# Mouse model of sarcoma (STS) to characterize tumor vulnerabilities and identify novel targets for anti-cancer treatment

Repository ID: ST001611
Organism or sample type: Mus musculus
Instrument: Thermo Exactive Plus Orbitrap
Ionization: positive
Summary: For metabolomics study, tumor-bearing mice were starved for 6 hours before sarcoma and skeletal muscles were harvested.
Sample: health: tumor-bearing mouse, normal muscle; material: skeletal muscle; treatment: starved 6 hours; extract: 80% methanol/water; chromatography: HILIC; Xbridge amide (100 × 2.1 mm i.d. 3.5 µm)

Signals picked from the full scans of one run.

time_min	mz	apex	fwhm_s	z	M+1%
7.15	82.998	1.3e5	12	-	-
7.15	274.092	8.1e4	12	-	-
7.15	151.058	4.8e4	8	-	-
7.15	97.991	3.8e4	14	-	-
7.15	158.997	3.6e4	8	-	-
7.15	200.023	3.3e4	12	-	-
7.15	233.063	3.3e4	13	-	-
7.15	169.036	3.2e4	5	-	-
7.15	223.108	3.1e4	8	-	-
7.15	215.139	3.0e4	13	-	-
7.15	176.139	3.0e4	8	-	-
7.15	103.006	2.5e4	5	-	-
7.15	177.007	2.1e4	14	-	-
7.17	101.071	3.1e5	80	-	-
7.17	84.081	2.5e5	33	-	-
7.17	166.052	1.7e5	17	1	12
7.17	322.107	1.1e5	7	-	-
7.17	244.177	9.9e4	5	-	-
7.17	195.121	9.0e4	26	-	-
7.17	184.046	5.6e4	10	-	-
7.17	155.974	5.2e4	9	-	-
7.17	118.095	4.6e4	10	-	-
7.17	249.029	4.1e4	4	-	-
7.17	296.145	3.7e4	9	-	-
7.17	279.039	3.1e4	9	-	-
7.17	239.103	3.1e4	10	-	-
7.17	208.133	3.0e4	4	-	-
7.17	84.995	2.4e4	4	-	-
7.19	207.029	2.2e5	4	-	-
7.19	162.076	1.9e5	8	-	-
7.19	229.155	1.6e5	28	-	-
7.19	246.134	1.6e5	5	-	-
7.19	275.073	1.3e5	5	-	-
7.19	142.086	1.1e5	29	-	-
7.19	144.113	1.1e5	5	-	-
7.19	179.005	6.9e4	5	-	-
7.19	84.044	5.9e4	31	-	-
7.19	99.092	4.2e4	21	-	-
7.19	238.100	2.7e4	120	-	-
7.21	291.017	9.5e4	5	-	-
7.21	186.113	9.3e4	8	-	-
7.21	220.082	8.5e4	10	-	-
7.21	260.161	7.7e4	6	-	-
7.21	314.033	6.9e4	11	-	-
7.21	122.081	6.0e4	6	-	-
7.23	80.964	4.5e5	5	-	-
7.23	224.113	4.1e5	8	-	-
7.23	160.076	3.4e5	6	-	-
7.23	583.546	1.2e5	7	-	-
7.25	505.057	4.0e5	8	-	-
7.25	575.558	1.8e5	8	-	-
7.25	150.000	1.6e5	9	-	-
7.25	129.014	1.6e5	8	-	-
7.25	108.995	1.4e5	9	-	-
7.25	82.537	1.3e5	19	-	-
7.25	118.069	9.2e4	27	-	-
7.25	97.344	5.0e4	6	-	-
7.25	96.996	4.4e4	8	-	-
7.26	768.623	4.9e5	7	1	52
7.26	884.623	4.8e5	6	1	69
7.26	635.593	3.9e5	7	1	31
7.26	564.572	3.0e5	7	-	-
7.26	128.012	2.4e5	9	-	-
7.26	885.124	2.3e5	6	2	146
7.26	158.154	2.0e5	9	-	-
7.26	130.022	1.9e5	6	-	-
7.26	645.055	1.7e5	11	-	-
7.26	637.070	1.7e5	7	1	66
7.26	128.014	1.6e5	8	-	-
7.26	109.010	1.6e5	5	-	-
7.26	831.628	1.6e5	5	-	-
7.26	509.579	1.4e5	6	-	-
7.26	97.345	1.4e5	5	-	-
7.26	271.008	1.4e5	7	-	-
7.26	83.454	1.3e5	5	-	-
7.26	763.082	1.3e5	7	-	-
7.26	130.017	1.2e5	9	-	-
7.26	830.629	1.1e5	5	-	-
7.26	253.027	1.1e5	8	-	-
7.26	770.068	6.1e4	7	-	-
7.26	636.094	6.0e4	6	-	-
7.26	414.566	5.4e4	7	-	-
7.26	507.140	5.2e4	5	-	-
7.26	242.114	4.8e4	9	-	-
7.26	380.042	4.0e4	7	-	-
7.28	91.054	3.9e5	7	-	-
7.28	273.018	3.3e5	8	-	-
7.28	822.618	3.3e5	7	2	147
7.28	574.559	2.8e5	8	-	-
7.28	582.548	2.4e5	9	-	-
7.28	699.576	2.3e5	6	1	72
7.28	95.049	2.2e5	8	-	-
7.28	170.071	1.4e5	109	-	-
7.28	643.107	1.3e5	6	-	-
7.28	762.082	1.3e5	8	-	-
7.28	572.087	1.3e5	7	-	-
7.28	682.139	1.2e5	5	-	-
7.28	648.062	1.1e5	8	-	-
7.28	276.101	1.1e5	6	-	-
7.28	825.092	5.6e4	7	-	-
7.28	156.519	5.4e4	7	-	-
7.30	523.049	4.9e5	10	-	-
7.30	388.034	4.2e5	10	2	33
7.30	557.125	2.9e5	6	-	-
7.30	447.347	2.5e5	10	1	34
7.30	396.023	2.3e5	9	-	-
7.30	457.532	2.3e5	8	1	16
7.30	332.518	2.2e5	9	-	-
7.30	395.526	1.9e5	8	-	-
7.30	255.028	1.8e5	9	-	-
7.30	747.127	1.8e5	3	-	-
7.30	520.040	1.7e5	8	-	-
7.30	824.589	1.6e5	5	-	-
7.30	393.078	1.5e5	6	-	-
7.30	163.978	1.4e5	10	-	-
7.30	707.560	1.4e5	7	-	-
7.30	324.529	1.3e5	9	-	-
7.30	501.567	1.3e5	7	-	-
7.30	232.155	1.0e5	5	-	-
7.30	525.045	4.9e4	9	-	-
7.30	637.571	4.9e4	7	-	-
7.30	449.543	4.3e4	7	-	-
7.30	74.024	4.2e4	6	-	-
7.32	273.006	4.2e5	13	-	-
7.32	618.145	3.7e5	5	-	-
7.32	148.097	3.6e5	7	-	-
7.32	241.204	2.7e5	6	2	35
7.32	743.160	2.3e5	5	-	-
7.32	330.010	1.6e5	5	-	-
7.32	125.108	1.3e5	11	-	-
7.32	368.116	1.1e5	5	-	-
7.32	119.016	1.1e5	9	-	-
7.32	188.128	9.8e4	3	-	-
7.32	495.127	7.6e4	5	-	-
7.32	575.061	7.3e4	8	-	-
7.32	318.191	5.8e4	5	-	-
7.34	247.058	2.8e5	6	-	-
7.34	342.239	2.3e5	10	-	-
7.34	491.115	2.3e5	5	-	-
7.34	181.980	1.9e5	7	-	-
7.34	230.044	1.9e5	5	-	-
7.34	207.028	1.6e5	7	-	-
7.34	360.195	1.5e5	11	-	-
7.34	306.994	1.5e5	7	-	-
7.34	616.129	1.3e5	5	-	-
7.34	95.060	6.6e4	6	-	-
7.36	241.085	4.4e5	6	-	-
7.36	116.066	2.7e5	3	-	-
7.36	216.055	1.9e5	5	-	-
7.36	223.006	9.2e4	9	-	-
7.38	166.052	1.9e5	17	-	-
7.38	274.092	1.4e5	7	-	-
7.38	200.077	1.2e5	7	-	-
7.38	88.087	1.2e5	5	-	-
7.38	253.118	1.1e5	9	-	-
7.38	279.032	1.1e5	5	-	-
7.38	263.054	6.3e4	6	-	-
7.38	260.161	4.8e4	6	-	-
7.40	198.062	3.9e5	6	-	-
7.40	167.032	2.4e5	6	-	-
7.40	286.114	2.3e5	6	-	-
7.40	321.202	1.6e5	6	-	-
7.40	231.134	1.6e5	6	-	-
7.40	302.091	1.4e5	6	-	-
7.40	242.079	1.1e5	6	-	-
7.40	141.139	1.1e5	32	-	-
7.40	141.005	1.1e5	17	-	-
7.40	200.023	7.9e4	14	-	-
7.40	166.054	7.0e4	7	-	-
7.40	203.737	5.9e4	6	-	-
7.40	235.169	5.4e4	27	-	-
7.40	197.059	4.7e4	7	-	-
7.40	87.092	2.1e4	6	-	-
7.42	84.081	3.8e5	23	-	-
7.42	327.008	6.0e4	21	-	-
7.42	282.014	3.1e4	11	-	-
7.46	588.111	3.3e5	5	1	22
7.46	267.138	2.6e5	6	-	-
7.46	267.110	1.4e5	5	-	-
7.46	146.165	1.3e5	13	-	-
7.46	184.046	1.2e5	13	-	-
7.46	327.123	8.9e4	5	-	-
7.46	102.968	8.9e4	17	-	-
7.46	242.114	8.0e4	7	-	-
7.46	180.979	7.9e4	12	-	-
7.46	233.063	7.4e4	5	-	-
7.46	346.234	6.4e4	5	-	-
7.46	256.965	6.0e4	5	-	-
7.46	453.069	5.9e4	7	-	-
7.46	313.144	5.2e4	12	-	-
7.46	158.129	4.7e4	14	-	-
7.46	112.978	4.3e4	16	-	-
7.46	330.052	3.0e4	6	-	-
7.48	143.019	4.1e5	7	1	11
7.48	140.068	3.8e5	6	-	-
7.48	180.087	3.3e5	7	-	-
7.48	262.552	2.4e5	6	-	-
7.48	101.008	2.0e5	16	-	-
7.48	82.998	1.7e5	17	-	-
7.48	344.032	1.3e5	12	-	-
7.48	100.112	9.9e4	16	-	-
7.48	221.042	9.2e4	5	-	-
7.48	469.047	6.9e4	6	-	-
7.48	143.995	6.2e4	15	-	-
7.48	127.039	4.4e4	6	-	-
7.48	183.086	4.2e4	6	-	-
7.48	240.987	3.7e4	5	-	-
7.48	144.113	3.3e4	9	-	-
7.48	178.123	2.9e4	7	-	-
7.50	86.096	3.8e5	9	-	-
7.50	158.997	2.6e5	8	-	-
7.50	290.076	2.0e5	5	-	-
7.50	782.569	1.6e5	12	1	48
7.50	219.018	1.6e5	9	-	-
7.50	144.138	1.5e5	19	-	-
7.50	244.080	1.4e5	6	-	-
7.50	174.124	1.3e5	9	-	-
7.50	244.177	1.1e5	6	-	-
7.50	130.123	1.1e5	11	-	-
7.50	459.102	1.1e5	5	-	-
7.50	189.124	1.0e5	17	-	-
7.50	161.030	9.7e4	10	-	-
7.50	524.096	9.3e4	6	-	-
7.50	399.081	8.9e4	6	-	-
7.50	82.014	8.1e4	17	-	-
7.50	243.096	7.7e4	5	-	-
7.50	211.106	7.3e4	5	-	-
7.50	162.149	6.9e4	10	-	-
7.50	159.028	6.5e4	6	-	-
7.50	182.048	6.4e4	11	-	-
7.50	156.042	5.3e4	6	-	-
7.50	339.060	5.1e4	5	-	-
7.50	246.170	4.9e4	14	-	-
7.50	155.974	4.6e4	13	-	-
7.50	156.150	4.4e4	9	-	-
7.50	243.135	4.4e4	5	-	-
7.50	329.006	4.4e4	18	-	-
7.50	371.316	3.2e4	19	-	-
7.50	258.997	3.2e4	7	-	-
7.50	84.995	3.0e4	13	-	-
7.50	206.067	2.9e4	14	-	-
7.52	181.029	3.3e5	18	-	-
7.52	125.026	2.8e5	10	-	-
7.52	143.036	2.6e5	10	-	-
7.52	170.012	2.4e5	6	-	-
7.52	277.090	2.1e5	5	-	-
7.52	263.073	1.9e5	6	-	-
7.52	259.092	1.5e5	7	-	-
7.52	176.056	1.3e5	6	-	-
7.52	85.076	1.2e5	11	-	-
7.52	249.147	9.7e4	5	-	-
7.52	319.141	9.5e4	6	-	-
7.52	134.045	8.0e4	5	-	-
7.52	124.006	7.2e4	6	-	-
7.52	130.065	6.8e4	20	-	-
7.52	177.007	6.5e4	10	-	-
7.52	148.133	6.2e4	11	-	-
7.52	228.232	5.6e4	21	-	-
7.52	147.048	4.5e4	9	-	-
7.52	103.006	3.7e4	9	-	-
7.52	211.058	3.6e4	5	-	-
7.52	81.045	3.6e4	7	-	-
7.52	164.074	3.6e4	6	-	-
7.52	213.160	2.4e4	6	-	-
7.52	354.286	2.1e4	11	-	-
7.54	198.038	5.0e5	4	-	-
7.54	328.057	4.2e5	5	-	-
7.54	116.986	3.7e5	16	-	-
7.54	223.001	3.5e5	9	-	-
7.54	97.028	2.9e5	5	-	-
7.54	122.027	2.4e5	8	-	-
7.54	269.125	2.3e5	6	1	16
7.54	666.132	2.3e5	5	-	-
7.54	269.161	2.2e5	6	-	-
7.54	281.004	1.9e5	5	-	-
7.54	288.065	1.7e5	7	-	-
7.54	122.081	1.6e5	7	-	-
7.54	418.157	1.5e5	6	-	-
7.54	125.107	1.5e5	12	-	-
7.54	148.097	1.4e5	10	-	-
7.54	246.091	1.4e5	5	-	-
7.54	226.081	1.2e5	6	-	-
7.54	245.150	1.1e5	7	-	-
7.54	221.114	1.1e5	6	-	-
7.54	131.118	1.0e5	14	-	-
7.54	191.103	9.4e4	5	-	-
7.54	228.135	8.9e4	10	-	-
7.54	160.046	8.3e4	11	-	-
7.54	110.071	7.6e4	12	-	-
7.54	279.101	7.0e4	5	-	-
7.54	326.066	7.0e4	5	-	-
7.54	165.114	6.6e4	13	-	-
7.54	85.065	6.4e4	13	-	-
7.54	97.076	6.2e4	10	-	-
7.54	119.019	5.8e4	12	-	-
7.54	181.109	4.9e4	9	-	-
7.54	177.033	4.9e4	10	-	-
7.54	217.118	4.9e4	10	-	-
7.54	208.133	4.7e4	16	-	-
7.54	97.991	4.6e4	9	-	-
7.54	183.062	4.6e4	7	-	-
7.54	195.125	4.3e4	10	-	-
7.54	113.107	4.3e4	17	-	-
7.54	326.207	4.1e4	10	-	-
7.54	73.076	3.8e4	5	-	-
7.54	279.159	3.8e4	12	-	-
7.54	82.065	3.7e4	13	-	-
7.54	152.057	3.7e4	13	-	-
7.54	835.604	3.4e4	12	-	-
7.54	174.113	3.3e4	7	-	-
7.54	76.021	3.2e4	6	-	-
7.54	217.130	3.0e4	8	-	-
7.54	284.099	3.0e4	6	-	-
7.54	178.036	2.9e4	16	-	-
7.54	128.095	2.9e4	7	-	-
7.54	100.971	2.8e4	16	-	-
7.54	272.161	2.8e4	7	-	-
7.54	160.145	2.5e4	7	-	-
7.56	535.165	4.9e5	5	-	-
7.56	246.038	4.9e5	6	-	-
7.56	229.011	4.6e5	8	-	-
7.56	344.091	3.9e5	5	-	-
7.56	246.145	3.1e5	8	-	-
7.56	310.113	2.8e5	7	-	-
7.56	127.033	2.4e5	5	-	-
7.56	274.092	2.3e5	6	-	-
7.56	247.129	2.2e5	10	-	-
7.56	261.145	1.8e5	7	-	-
7.56	349.100	1.6e5	5	-	-
7.56	113.000	1.4e5	12	-	-
7.56	231.094	1.4e5	5	-	-
7.56	292.103	1.4e5	7	-	-
7.56	311.124	1.1e5	5	-	-
7.56	152.047	1.1e5	14	-	-
7.56	276.048	1.1e5	8	-	-
7.56	162.076	9.3e4	7	-	-
7.56	204.098	8.5e4	7	-	-
7.56	255.146	6.9e4	7	-	-
7.56	246.109	6.7e4	7	-	-
7.56	255.108	6.7e4	6	-	-
7.56	111.055	5.9e4	14	-	-
7.56	806.569	5.8e4	12	1	55
7.56	172.097	5.0e4	11	-	-
7.56	216.123	4.9e4	5	-	-
7.56	258.109	4.3e4	6	-	-
7.56	201.016	3.6e4	13	-	-
7.56	125.071	3.3e4	12	-	-
7.56	202.057	2.2e4	10	-	-
7.58	183.044	3.2e5	10	-	-
7.58	272.126	2.8e5	6	-	-
7.58	288.075	1.5e5	12	-	-
7.58	270.065	1.1e5	6	-	-
7.58	256.093	1.1e5	5	-	-
7.58	119.083	3.2e4	10	-	-
7.60	180.069	4.9e5	7	-	-
7.60	196.097	4.1e5	5	-	-
7.60	84.044	3.8e5	5	-	-
7.60	74.071	3.7e5	8	-	-
7.60	333.087	3.3e5	7	-	-
7.60	154.017	2.0e5	5	-	-
7.60	213.123	1.5e5	11	-	-
7.60	758.569	1.4e5	12	1	65
7.60	255.065	1.2e5	5	-	-
7.60	98.980	1.1e5	8	-	-
7.60	298.036	1.0e5	5	-	-
7.60	124.087	9.8e4	16	-	-
7.60	233.113	9.8e4	5	-	-
7.60	146.093	9.7e4	8	-	-
7.60	834.601	9.2e4	8	-	-
7.60	427.044	9.1e4	5	-	-
7.60	370.040	8.8e4	5	-	-
7.60	565.138	8.0e4	5	-	-
7.60	194.103	7.9e4	6	-	-
7.60	240.098	7.8e4	6	-	-
7.60	298.097	7.3e4	11	-	-
7.60	176.092	7.0e4	7	-	-
7.60	430.061	6.5e4	4	-	-
7.60	784.583	6.4e4	12	1	44
7.60	112.087	6.1e4	12	-	-
7.60	98.979	6.0e4	4	-	-
7.60	239.114	5.9e4	6	-	-
7.60	811.604	5.3e4	11	-	-
7.60	465.150	5.2e4	5	-	-
7.60	128.082	4.9e4	14	-	-
7.60	322.187	4.6e4	5	-	-
7.60	190.108	4.3e4	7	-	-
7.60	125.000	4.1e4	7	-	-
7.60	388.228	3.9e4	13	-	-
7.60	137.059	3.9e4	5	-	-
7.60	392.288	3.7e4	16	-	-
7.60	222.113	3.6e4	12	-	-
7.60	306.243	3.4e4	21	-	-
7.60	744.590	3.2e4	7	-	-
7.60	238.099	2.5e4	14	-	-
7.60	770.605	2.4e4	9	-	-
7.60	253.148	2.4e4	7	-	-
7.62	195.003	4.4e5	6	-	-
7.62	138.055	2.9e5	5	-	-
7.62	251.070	2.7e5	5	-	-
7.62	154.134	2.6e5	6	-	-
